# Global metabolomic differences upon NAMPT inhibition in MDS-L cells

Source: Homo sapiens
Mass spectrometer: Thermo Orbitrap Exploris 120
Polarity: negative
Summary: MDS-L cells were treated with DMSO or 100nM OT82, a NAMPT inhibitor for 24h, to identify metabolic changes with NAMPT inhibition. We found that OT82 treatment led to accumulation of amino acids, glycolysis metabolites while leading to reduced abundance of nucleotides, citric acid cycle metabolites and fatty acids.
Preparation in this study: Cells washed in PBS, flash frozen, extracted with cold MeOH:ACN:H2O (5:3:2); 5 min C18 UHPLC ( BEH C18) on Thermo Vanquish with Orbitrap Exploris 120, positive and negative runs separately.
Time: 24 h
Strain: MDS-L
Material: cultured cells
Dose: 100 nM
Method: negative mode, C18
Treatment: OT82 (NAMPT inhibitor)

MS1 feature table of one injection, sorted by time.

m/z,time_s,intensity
261.080,117,4.8e4
167.108,117,3.7e4
167.837,117,9.0e4
169.834,117,8.2e4
369.192,117,7.2e4
135.045,117,6.0e4
212.129,117,5.8e4
158.871,117,5.7e4
475.175,117,5.6e4
134.035,117,5.1e4
239.129,117,4.9e4
323.150,117,4.8e4
361.062,117,4.5e4
201.113,117,3.7e4
339.145,118,2.8e5
136.863,118,1.7e5
208.109,118,1.1e5
183.013,118,7.5e4
253.075,118,6.9e4
457.236,118,5.7e4
407.187,118,2.8e5
421.227,118,2.5e5
383.143,118,2.1e5
473.403,118,1.9e5
155.108,118,1.6e5
449.312,118,8.7e4
87.045,118,7.7e4
162.104,118,5.4e4
471.224,118,5.1e4
441.253,118,2.8e5
323.190,118,1.9e5
229.181,118,1.6e5
478.294,118,1.3e5
229.145,118,1.3e5
191.108,118,7.3e4
195.103,118,5.8e4
201.066,118,5.3e4
485.279,118,1.4e5
480.310,118,1.4e5
573.329,118,8.5e4
